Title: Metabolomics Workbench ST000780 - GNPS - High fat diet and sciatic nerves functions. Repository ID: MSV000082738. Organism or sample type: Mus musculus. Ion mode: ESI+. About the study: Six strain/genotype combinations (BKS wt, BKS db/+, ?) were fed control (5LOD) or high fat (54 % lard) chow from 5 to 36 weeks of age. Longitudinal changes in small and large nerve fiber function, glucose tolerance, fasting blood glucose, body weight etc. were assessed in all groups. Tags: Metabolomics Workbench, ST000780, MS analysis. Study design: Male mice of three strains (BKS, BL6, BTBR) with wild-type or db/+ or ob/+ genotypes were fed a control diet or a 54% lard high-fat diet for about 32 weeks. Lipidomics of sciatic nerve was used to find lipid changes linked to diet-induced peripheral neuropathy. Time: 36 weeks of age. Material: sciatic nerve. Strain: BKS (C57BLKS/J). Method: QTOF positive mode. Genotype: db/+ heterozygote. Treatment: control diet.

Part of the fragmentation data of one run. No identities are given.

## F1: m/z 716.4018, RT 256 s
BEGIN PEAKS
716.406 | 19
699.536 | 17
699.374 | 100
698.504 | 5
565.299 | 32
563.281 | 8
431.233 | 16
417.233 | 10
413.237 | 8
395.207 | 5
285.175 | 4
269.133 | 5
219.082 | 4
119.084 | 20
END PEAKS

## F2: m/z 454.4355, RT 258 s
BEGIN PEAKS
437.357 | 30
413.265 | 100
394.404 | 29
339.295 | 32
339.274 | 12
265.246 | 5
149.025 | 35
135.116 | 4
101.068 | 5
59.070 | 6
59.062 | 16
END PEAKS

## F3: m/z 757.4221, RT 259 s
BEGIN PEAKS
757.425 | 100
59.068 | 1
59.060 | 3
END PEAKS

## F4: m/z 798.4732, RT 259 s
BEGIN PEAKS
798.482 | 100
739.464 | 2
699.374 | 15
563.298 | 9
521.458 | 45
100.113 | 2
END PEAKS

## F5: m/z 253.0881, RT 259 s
BEGIN PEAKS
253.090 | 10
195.037 | 100
134.979 | 5
116.969 | 66
59.063 | 38
END PEAKS

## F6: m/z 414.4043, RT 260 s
BEGIN PEAKS
414.407 | 56
302.139 | 8
294.011 | 12
293.000 | 7
233.988 | 9
232.981 | 9
103.076 | 3
100.113 | 3
88.078 | 4
59.063 | 100
END PEAKS

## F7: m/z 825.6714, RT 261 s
BEGIN PEAKS
825.674 | 66
808.675 | 6
808.648 | 37
807.573 | 3
807.530 | 3
541.395 | 100
349.267 | 3
291.215 | 4
233.164 | 3
175.134 | 9
117.088 | 6
59.050 | 3
END PEAKS

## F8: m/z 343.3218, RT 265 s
BEGIN PEAKS
326.345 | 58
326.313 | 38
283.050 | 23
282.970 | 31
241.988 | 16
240.233 | 100
239.018 | 23
238.996 | 61
195.034 | 22
163.075 | 49
116.971 | 15
105.032 | 30
100.109 | 56
59.063 | 47
END PEAKS

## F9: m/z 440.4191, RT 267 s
BEGIN PEAKS
440.418 | 100
423.420 | 11
423.315 | 22
423.263 | 22
387.272 | 16
352.369 | 10
352.353 | 10
163.870 | 3
156.103 | 10
149.022 | 7
100.110 | 23
71.090 | 7
59.063 | 93
END PEAKS

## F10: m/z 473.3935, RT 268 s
BEGIN PEAKS
473.398 | 92
279.100 | 24
237.086 | 28
195.039 | 55
116.976 | 7
116.967 | 6
59.063 | 100
END PEAKS

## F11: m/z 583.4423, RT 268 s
BEGIN PEAKS
583.443 | 100
565.440 | 6
565.089 | 5
522.307 | 2
389.064 | 25
371.053 | 41
353.039 | 2
329.012 | 4
195.036 | 53
186.079 | 4
185.076 | 4
184.073 | 4
116.967 | 5
END PEAKS

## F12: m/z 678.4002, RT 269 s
BEGIN PEAKS
678.400 | 100
676.332 | 2
618.386 | 13
588.435 | 2
562.354 | 7
515.284 | 1
484.439 | 13
184.071 | 3
104.110 | 3
END PEAKS

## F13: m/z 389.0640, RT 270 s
BEGIN PEAKS
389.066 | 6
371.054 | 18
195.036 | 100
134.979 | 4
116.968 | 29
END PEAKS

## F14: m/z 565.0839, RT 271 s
BEGIN PEAKS
565.084 | 5
424.389 | 13
423.382 | 9
371.053 | 100
353.048 | 4
329.009 | 14
310.998 | 6
195.037 | 28
END PEAKS

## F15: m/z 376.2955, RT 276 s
BEGIN PEAKS
376.294 | 85
374.273 | 11
359.316 | 56
341.305 | 100
341.263 | 5
315.990 | 5
285.277 | 7
267.268 | 25
256.963 | 7
71.089 | 3
57.072 | 4
END PEAKS

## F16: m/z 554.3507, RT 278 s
BEGIN PEAKS
554.351 | 22
360.324 | 6
217.018 | 100
END PEAKS

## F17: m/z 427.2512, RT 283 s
BEGIN PEAKS
427.250 | 100
406.815 | 2
355.874 | 2
329.137 | 2
265.078 | 2
263.063 | 1
261.080 | 4
247.066 | 12
217.019 | 2
194.995 | 3
180.981 | 3
179.002 | 22
164.985 | 16
88.079 | 3
END PEAKS

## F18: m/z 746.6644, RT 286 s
BEGIN PEAKS
746.653 | 10
605.550 | 16
409.328 | 100
360.323 | 39
184.072 | 20
125.108 | 3
END PEAKS

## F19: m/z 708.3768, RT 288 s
BEGIN PEAKS
708.380 | 100
706.117 | 1
621.309 | 16
565.246 | 2
509.181 | 2
88.077 | 12
END PEAKS

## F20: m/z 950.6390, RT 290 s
BEGIN PEAKS
950.635 | 100
877.545 | 5
821.492 | 16
803.474 | 7
765.427 | 11
709.364 | 4
691.353 | 8
638.338 | 24
621.307 | 92
599.352 | 6
565.246 | 7
543.290 | 7
330.262 | 4
259.168 | 7
END PEAKS

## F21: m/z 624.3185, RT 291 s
BEGIN PEAKS
624.321 | 100
568.254 | 13
567.252 | 5
512.197 | 18
511.185 | 10
510.188 | 2
456.129 | 3
455.130 | 3
281.123 | 2
280.118 | 2
272.215 | 3
225.055 | 2
224.056 | 2
223.052 | 2
END PEAKS

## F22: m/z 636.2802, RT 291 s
BEGIN PEAKS
636.282 | 15
621.310 | 40
619.511 | 10
521.451 | 100
494.930 | 9
487.314 | 18
442.301 | 17
217.022 | 5
184.080 | 9
165.093 | 10
END PEAKS

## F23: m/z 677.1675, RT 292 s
BEGIN PEAKS
660.333 | 11
184.079 | 29
184.070 | 100
END PEAKS

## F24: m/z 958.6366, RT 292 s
BEGIN PEAKS
958.646 | 44
621.309 | 100
565.248 | 12
509.186 | 10
338.340 | 4
END PEAKS

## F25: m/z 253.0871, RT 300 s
BEGIN PEAKS
253.090 | 9
195.037 | 100
134.979 | 6
116.968 | 72
59.063 | 45
END PEAKS

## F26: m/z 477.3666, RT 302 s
BEGIN PEAKS
477.369 | 100
445.363 | 3
417.166 | 2
314.983 | 2
195.032 | 5
59.063 | 68
END PEAKS

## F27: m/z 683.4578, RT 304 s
BEGIN PEAKS
683.464 | 100
624.406 | 2
623.299 | 1
545.295 | 2
494.391 | 8
493.387 | 3
493.366 | 2
488.953 | 4
384.261 | 2
383.246 | 6
371.053 | 2
195.032 | 1
155.110 | 1
59.063 | 6
END PEAKS

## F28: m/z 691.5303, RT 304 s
BEGIN PEAKS
691.537 | 100
674.540 | 2
674.502 | 12
576.513 | 5
548.482 | 6
282.279 | 3
280.264 | 4
254.246 | 23
184.073 | 33
END PEAKS

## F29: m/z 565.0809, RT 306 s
BEGIN PEAKS
565.088 | 8
371.055 | 100
329.007 | 10
311.000 | 6
195.036 | 25
END PEAKS

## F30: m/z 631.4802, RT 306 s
BEGIN PEAKS
631.476 | 100
629.438 | 2
573.427 | 8
572.377 | 10
555.442 | 4
555.413 | 3
519.990 | 2
443.368 | 19
426.409 | 2
366.341 | 3
253.089 | 3
195.035 | 4
146.981 | 2
59.063 | 10
END PEAKS

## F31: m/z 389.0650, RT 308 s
BEGIN PEAKS
389.063 | 6
371.054 | 18
195.036 | 100
134.978 | 4
116.968 | 30
END PEAKS

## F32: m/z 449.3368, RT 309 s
BEGIN PEAKS
449.335 | 95
431.034 | 17
431.006 | 4
388.976 | 33
372.981 | 18
368.331 | 8
346.920 | 8
255.202 | 5
254.999 | 44
195.032 | 29
136.930 | 5
116.969 | 59
59.062 | 100
END PEAKS

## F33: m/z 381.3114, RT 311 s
BEGIN PEAKS
321.003 | 6
303.976 | 11
245.228 | 100
219.873 | 4
200.975 | 3
195.035 | 6
173.094 | 19
161.131 | 3
133.101 | 10
119.089 | 4
105.070 | 3
END PEAKS

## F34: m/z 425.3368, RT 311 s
BEGIN PEAKS
425.341 | 100
408.330 | 1
366.375 | 7
365.191 | 2
255.840 | 2
195.041 | 2
195.033 | 1
149.026 | 2
88.082 | 1
71.088 | 1
59.063 | 11
END PEAKS

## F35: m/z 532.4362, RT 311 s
BEGIN PEAKS
532.443 | 68
460.272 | 17
285.281 | 5
195.035 | 100
116.970 | 35
100.114 | 89
83.084 | 7
59.062 | 3
END PEAKS

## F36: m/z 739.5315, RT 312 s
BEGIN PEAKS
739.532 | 100
722.478 | 2
680.461 | 26
556.484 | 8
556.468 | 11
556.445 | 2
550.492 | 24
549.480 | 4
399.249 | 1
END PEAKS

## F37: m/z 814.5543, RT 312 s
BEGIN PEAKS
814.552 | 87
797.549 | 15
797.518 | 32
796.675 | 11
779.528 | 16
671.500 | 67
625.514 | 15
537.493 | 8
537.482 | 25
385.283 | 8
361.276 | 77
339.289 | 100
185.079 | 8
184.075 | 56
END PEAKS

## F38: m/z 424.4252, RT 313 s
BEGIN PEAKS
424.430 | 91
407.394 | 3
407.329 | 6
407.285 | 4
364.201 | 8
239.149 | 24
195.119 | 4
195.035 | 9
167.032 | 6
149.024 | 6
101.062 | 3
59.063 | 100
END PEAKS

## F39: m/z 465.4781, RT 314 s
BEGIN PEAKS
465.474 | 6
448.121 | 30
432.095 | 15
432.067 | 9
366.371 | 100
344.017 | 11
284.293 | 43
257.038 | 17
195.044 | 11
195.032 | 12
184.074 | 6
100.113 | 46
59.069 | 4
END PEAKS

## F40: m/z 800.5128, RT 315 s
BEGIN PEAKS
782.581 | 13
742.550 | 12
741.550 | 17
720.559 | 55
720.533 | 49
575.521 | 24
575.496 | 49
541.479 | 14
541.467 | 16
523.468 | 100
313.276 | 60
285.237 | 18
280.264 | 13
184.069 | 37
END PEAKS

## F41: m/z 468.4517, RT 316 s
BEGIN PEAKS
468.454 | 100
451.370 | 3
450.436 | 7
381.363 | 6
381.315 | 10
380.414 | 4
380.373 | 3
283.173 | 9
180.175 | 5
59.062 | 97
END PEAKS

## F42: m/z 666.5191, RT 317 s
BEGIN PEAKS
608.462 | 100
590.451 | 5
551.495 | 7
184.075 | 11
END PEAKS

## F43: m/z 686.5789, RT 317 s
BEGIN PEAKS
686.583 | 100
675.537 | 39
645.305 | 19
645.289 | 6
637.484 | 19
545.460 | 49
413.266 | 5
262.049 | 89
195.034 | 10
184.084 | 3
59.063 | 33
END PEAKS

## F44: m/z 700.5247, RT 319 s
BEGIN PEAKS
641.454 | 16
641.414 | 17
574.482 | 26
517.461 | 13
517.418 | 14
517.403 | 4
495.435 | 16
308.294 | 5
306.281 | 22
306.272 | 5
282.281 | 42
280.262 | 100
184.076 | 17
146.987 | 9
END PEAKS

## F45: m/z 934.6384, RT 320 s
BEGIN PEAKS
934.636 | 100
805.486 | 13
749.423 | 36
731.415 | 16
693.362 | 26
675.352 | 11
639.426 | 5
637.299 | 18
619.290 | 7
581.238 | 12
563.226 | 6
527.300 | 22
471.237 | 13
415.176 | 10
END PEAKS

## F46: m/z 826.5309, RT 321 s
BEGIN PEAKS
826.535 | 22
809.585 | 11
808.620 | 11
808.579 | 11
746.591 | 48
746.561 | 23
729.590 | 27
584.568 | 12
567.497 | 25
566.545 | 12
549.483 | 100
313.272 | 53
311.257 | 37
184.071 | 24
END PEAKS

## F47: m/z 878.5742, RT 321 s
BEGIN PEAKS
878.572 | 13
861.544 | 15
601.516 | 100
END PEAKS

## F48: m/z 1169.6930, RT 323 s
BEGIN PEAKS
1022.572 | 4
975.663 | 100
630.443 | 3
608.460 | 7
253.090 | 40
195.036 | 8
END PEAKS

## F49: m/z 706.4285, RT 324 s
BEGIN PEAKS
706.430 | 100
704.146 | 3
647.492 | 3
646.419 | 4
646.392 | 5
624.387 | 3
590.377 | 3
523.483 | 3
512.474 | 13
268.264 | 2
185.077 | 6
184.073 | 59
124.998 | 3
104.107 | 4
END PEAKS

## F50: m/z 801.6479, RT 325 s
BEGIN PEAKS
801.643 | 100
784.625 | 2
739.488 | 4
702.583 | 3
618.451 | 1
609.463 | 3
601.511 | 16
516.355 | 2
503.289 | 4
184.073 | 31
END PEAKS

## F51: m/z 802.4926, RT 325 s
BEGIN PEAKS
802.497 | 30
608.461 | 100
590.452 | 5
184.073 | 10
END PEAKS

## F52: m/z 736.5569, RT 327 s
BEGIN PEAKS
719.541 | 3
678.505 | 100
595.470 | 10
282.281 | 3
184.074 | 27
END PEAKS

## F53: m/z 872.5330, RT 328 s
BEGIN PEAKS
872.531 | 29
687.625 | 5
678.503 | 100
184.073 | 17
END PEAKS

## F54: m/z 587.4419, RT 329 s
BEGIN PEAKS
587.443 | 29
569.431 | 51
457.380 | 100
380.351 | 17
261.132 | 4
195.037 | 12
149.075 | 7
END PEAKS

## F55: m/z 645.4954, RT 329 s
BEGIN PEAKS
645.497 | 100
643.415 | 3
627.484 | 4
627.462 | 6
587.438 | 7
569.430 | 6
515.423 | 18
515.403 | 5
482.426 | 4
457.384 | 15
441.993 | 3
380.355 | 4
253.088 | 3
59.062 | 9
END PEAKS

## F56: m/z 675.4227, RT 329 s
BEGIN PEAKS
675.420 | 100
657.534 | 4
577.524 | 1
495.495 | 1
494.464 | 1
475.466 | 1
265.267 | 1
184.073 | 23
END PEAKS

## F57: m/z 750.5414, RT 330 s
BEGIN PEAKS
750.532 | 100
748.086 | 1
691.447 | 3
646.407 | 8
575.481 | 2
567.433 | 6
565.503 | 14
563.487 | 2
411.040 | 1
330.278 | 32
186.081 | 1
184.084 | 1
184.070 | 2
159.083 | 1
END PEAKS

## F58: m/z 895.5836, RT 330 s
BEGIN PEAKS
798.607 | 3
701.555 | 100
635.532 | 3
283.017 | 8
184.073 | 21
END PEAKS

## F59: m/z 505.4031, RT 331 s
BEGIN PEAKS
505.402 | 100
470.393 | 6
195.038 | 8
59.063 | 69
END PEAKS

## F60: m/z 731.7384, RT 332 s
BEGIN PEAKS
731.739 | 21
713.612 | 14
696.547 | 18
673.544 | 33
655.527 | 83
493.478 | 40
366.373 | 100
349.348 | 21
331.328 | 13
308.294 | 14
294.276 | 14
265.273 | 16
184.073 | 70
59.063 | 16
END PEAKS
